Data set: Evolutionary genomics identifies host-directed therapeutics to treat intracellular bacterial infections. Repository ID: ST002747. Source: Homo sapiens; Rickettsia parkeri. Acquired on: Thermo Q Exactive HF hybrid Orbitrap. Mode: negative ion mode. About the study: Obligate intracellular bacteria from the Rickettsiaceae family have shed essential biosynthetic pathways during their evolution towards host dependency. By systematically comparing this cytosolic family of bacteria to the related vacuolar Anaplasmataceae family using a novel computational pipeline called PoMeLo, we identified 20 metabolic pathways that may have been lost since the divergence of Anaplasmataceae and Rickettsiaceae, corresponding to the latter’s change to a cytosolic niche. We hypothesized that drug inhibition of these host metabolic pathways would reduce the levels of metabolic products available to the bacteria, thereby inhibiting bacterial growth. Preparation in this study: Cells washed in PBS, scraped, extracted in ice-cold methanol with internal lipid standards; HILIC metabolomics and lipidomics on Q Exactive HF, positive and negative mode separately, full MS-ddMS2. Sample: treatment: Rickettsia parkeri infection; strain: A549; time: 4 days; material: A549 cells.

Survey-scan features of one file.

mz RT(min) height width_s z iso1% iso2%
708.6155 7.82 4.6e6 5 1 56 14
662.6099 7.82 4.5e6 6 1 46 13
725.6062 7.85 6.5e6 4 1 48 12
928.7031 7.86 4.7e6 9 1 60 19
915.6903 7.86 3.5e6 6 1 48 14
914.6864 7.86 3.3e6 9 - - -
902.6884 7.86 2.4e6 12 1 52 -
886.7008 7.87 5.8e7 5 1 57 18
872.6852 7.87 2.2e7 5 - - -
826.6781 7.87 1.8e7 5 1 52 16
910.7120 7.87 3.8e6 4 1 57 54
869.6856 7.87 2.6e6 4 1 58 19
940.6663 7.87 2.4e6 4 1 53 -
889.6738 7.89 2.7e7 5 1 53 18
968.7036 7.89 3.7e6 5 1 56 -
954.6865 7.89 1.8e6 5 - - -
862.6563 7.90 7.2e6 6 1 59 49
725.6061 7.96 8.6e6 5 1 49 15
698.5868 7.96 2.7e6 5 1 56 37
681.5687 7.96 2.4e6 6 - - -
451.4522 7.98 5.0e6 6 1 30 -
730.6478 7.99 1.9e6 7 - - -
709.6112 8.00 4.7e7 6 1 45 11
682.5929 8.00 1.1e7 6 - - -
826.6348 8.00 9.6e6 7 1 49 15
896.7214 8.00 3.6e6 6 1 58 17
722.6318 8.00 3.4e6 6 1 57 19
662.6098 8.00 1.8e6 5 - - -
861.7082 8.01 3.1e6 6 1 52 18
707.5875 8.01 2.3e6 8 1 44 -
706.6367 8.02 4.0e7 5 1 50 12
692.6208 8.02 2.6e7 5 1 48 14
689.6212 8.02 9.3e6 5 1 46 9
800.6188 8.02 6.7e6 7 1 54 -
794.4094 8.02 4.8e6 5 1 38 -
646.6146 8.02 4.7e6 5 1 53 -
685.5967 8.02 2.1e6 8 - - -
780.3938 8.02 2.0e6 5 1 38 12
875.7240 8.02 4.1e6 5 1 60 21
870.7057 8.04 3.1e7 5 1 58 18
683.5955 8.04 1.6e7 7 1 52 -
856.6899 8.04 1.3e7 5 1 55 17
680.6208 8.04 1.1e7 5 1 45 12
797.3839 8.04 1.0e7 6 1 41 12
873.6770 8.04 9.4e6 6 1 47 15
666.6052 8.04 6.3e6 5 1 53 15
846.6609 8.04 3.8e6 7 1 54 38
851.6379 8.04 3.6e6 5 1 54 17
810.6819 8.04 3.2e6 5 1 59 14
663.6066 8.04 2.8e6 6 1 31 -
853.6906 8.04 2.6e6 5 1 64 17
952.7075 8.04 2.1e6 7 1 65 -
686.5858 8.05 2.0e6 6 1 46 -
676.6258 8.06 3.0e6 6 1 54 14
713.6056 8.07 5.8e6 6 1 46 -
850.6341 8.07 5.8e6 6 - - -
690.6426 8.07 3.9e6 5 1 48 -
650.6101 8.07 3.2e6 6 - - -
656.5764 8.07 2.7e6 6 1 51 -
696.6153 8.07 1.8e6 6 1 62 -
735.6269 8.10 4.8e6 6 1 48 13
732.6536 8.10 2.4e6 6 1 48 -
887.7262 8.11 4.9e6 6 1 57 -
873.7123 8.12 3.4e6 5 1 57 -
748.4038 8.16 1.4e7 5 1 39 10
900.7156 8.18 4.2e6 6 1 60 19
888.7076 8.24 2.1e6 7 1 59 18
711.6242 8.27 2.9e6 7 - - -
709.6114 8.29 1.2e7 5 1 48 -
692.6207 8.29 2.5e6 6 1 52 -
682.5923 8.29 2.4e6 5 1 53 35
784.6240 8.30 4.5e6 7 - - -
706.6368 8.31 4.7e6 6 1 57 -
1343.9021 8.32 7.2e6 6 1 80 39
723.6274 8.32 3.8e6 5 - - -
785.6275 8.32 2.4e6 7 - - -
753.6375 8.32 2.1e6 7 1 44 -
720.6529 8.34 1.9e6 6 1 50 14
884.7214 8.36 2.0e6 6 1 61 18
680.6208 8.36 3.7e6 5 1 52 -
697.6112 8.37 8.4e6 6 1 43 12
824.6095 8.37 2.0e6 6 1 58 -
727.6218 8.38 3.3e7 6 1 47 13
724.6477 8.38 2.0e7 5 1 50 14
664.6257 8.38 1.2e7 6 1 47 12
700.6026 8.38 1.1e7 6 1 48 40
710.6319 8.38 9.9e6 6 1 49 -
694.6366 8.38 6.1e6 5 1 50 12
930.7189 8.38 3.6e6 12 1 57 -
748.6581 8.38 3.3e6 6 1 41 -
916.7024 8.38 2.4e6 12 - - -
778.6202 8.38 2.2e6 6 1 46 -
670.5922 8.38 1.9e6 6 1 45 34
1369.9173 8.41 5.5e6 7 1 88 38
942.7184 8.42 3.7e6 6 1 66 23
887.7252 8.42 3.7e6 5 1 57 19
956.7339 8.44 5.3e6 6 1 61 22
901.7402 8.44 5.2e6 6 1 58 19
723.6271 8.47 2.3e6 5 1 51 11
914.7326 8.49 4.5e6 5 1 56 12
917.7059 8.49 3.7e6 6 1 50 16
1395.9331 8.49 3.2e6 9 1 92 41
854.6660 8.57 4.5e6 6 1 53 16
737.6427 8.61 1.3e7 5 1 48 12
710.6237 8.61 3.3e6 5 - - -
828.6504 8.63 1.1e7 6 1 53 14
734.6683 8.64 8.4e6 5 1 49 12
825.4156 8.64 6.0e6 5 1 40 14
720.6520 8.64 5.2e6 5 1 55 15
898.7371 8.64 3.0e6 5 1 62 20
666.6418 8.64 2.4e6 5 1 47 12
684.6077 8.64 1.2e7 5 1 45 35
711.6267 8.65 3.8e7 5 1 48 13
822.4410 8.67 1.9e6 5 1 43 12
708.6523 8.68 5.0e7 5 1 51 14
694.6363 8.68 3.0e7 6 1 50 13
691.6369 8.68 1.5e7 5 - - -
1345.9176 8.68 1.2e7 6 1 78 40
648.6304 8.68 5.9e6 5 1 51 13
479.4833 8.69 2.6e6 6 1 38 -
692.6576 8.71 9.3e6 5 1 51 -
678.6414 8.71 8.0e6 6 1 50 11
675.6419 8.71 2.7e6 10 - - -
1371.9328 8.72 4.6e7 7 1 87 41
1422.9512 8.72 2.4e6 9 - - -
685.4640 8.72 1.9e6 7 2 90 -
1393.9140 8.73 4.4e6 8 1 85 -
1421.9451 8.76 2.9e6 11 - - -
776.4345 8.79 6.3e6 5 1 40 11
1397.9478 8.80 3.4e7 7 1 84 40
1419.9301 8.80 4.1e6 7 1 84 -
1423.9654 8.90 1.3e7 7 1 90 42
1445.9466 8.90 2.1e6 7 1 90 -
713.6428 8.90 1.9e6 5 1 44 11
1386.9524 8.91 5.2e6 7 - - -
1385.9490 8.93 6.5e6 7 - - -
1387.9554 8.93 2.6e6 7 1 31 9
1449.9778 8.96 3.6e6 19 1 91 -
722.6681 8.98 4.1e6 6 1 54 13
708.6522 8.98 2.6e6 6 1 54 -
725.6426 8.98 8.9e6 6 1 47 12
755.6530 8.98 2.7e6 5 1 54 20
698.6234 8.98 2.1e6 5 1 47 36
1411.9657 8.99 3.5e6 7 1 82 43
958.7495 9.03 2.2e6 6 1 63 22
1373.9490 9.06 2.0e7 7 1 86 38
1399.9640 9.11 9.6e7 7 1 86 41
1421.9460 9.11 6.3e6 8 1 84 -
699.4794 9.11 5.1e6 6 2 86 -
491.3593 9.15 3.5e6 22 1 39 -
1425.9794 9.19 4.5e7 7 1 88 44
712.4870 9.19 2.1e6 7 2 78 -
856.6807 9.19 2.3e6 6 1 62 17
1447.9606 9.21 4.3e6 8 1 91 -
694.6722 9.22 1.2e7 5 1 50 13
680.6564 9.22 8.4e6 6 1 51 12
677.6568 9.22 3.2e6 5 1 47 13
697.6470 9.24 2.0e6 5 1 50 13
722.6671 9.26 2.5e6 5 1 63 15
853.4457 9.26 2.3e6 5 1 51 16
1451.9948 9.27 1.5e7 7 1 90 43
736.6830 9.27 4.2e6 5 1 52 14
1387.9632 9.27 2.4e6 7 1 86 39
1473.9760 9.27 2.0e6 8 1 98 66
739.6576 9.29 4.5e6 5 1 48 -
1413.9798 9.31 1.2e7 7 1 86 42
1435.9613 9.31 1.8e6 7 1 96 46
1478.0103 9.34 2.7e6 8 1 94 -
1439.9956 9.36 3.7e6 7 1 86 42
804.4660 9.36 1.9e6 5 1 45 13
1375.9641 9.40 4.0e6 6 1 88 41
1423.9626 9.41 2.5e6 6 1 85 -
1401.9798 9.43 2.4e7 7 1 83 39
1427.9963 9.48 8.2e7 8 1 88 42
713.4953 9.49 3.6e6 7 2 84 -
1449.9772 9.50 6.4e6 9 1 87 -
1454.0110 9.56 2.3e7 7 1 92 46
1475.9927 9.57 2.9e6 7 1 87 -
1480.0271 9.63 4.3e6 8 1 92 44
1442.0123 9.67 6.3e6 6 1 88 44
1425.9784 9.76 2.0e6 6 1 96 -
1403.9957 9.77 1.1e7 6 1 85 40
1451.9936 9.78 2.0e6 6 1 92 -
1430.0120 9.79 1.2e7 7 1 91 42
1456.0276 9.83 3.3e7 7 1 87 43
1478.0088 9.83 5.1e6 8 1 87 -
377.2729 11.19 1.0e7 116 1 25 3
293.1758 11.19 5.8e6 10 1 20 -
506.3776 12.00 3.4e6 104 1 24 -
392.2916 12.02 6.0e6 100 1 10 -
1030.8676 12.02 1.9e6 4 1 66 25
505.3755 12.04 9.4e6 103 - - -
391.2887 12.11 2.4e7 120 - - -
463.3285 12.11 4.8e6 56 1 35 10
284.2676 12.12 2.1e6 50 - - -
530.4664 12.15 3.6e6 46 - - -
1074.8481 12.15 2.0e6 12 - - -
1073.8458 12.19 2.3e6 13 - - -
255.2329 12.20 9.4e6 51 1 18 -
529.4630 12.20 8.8e6 46 - - -
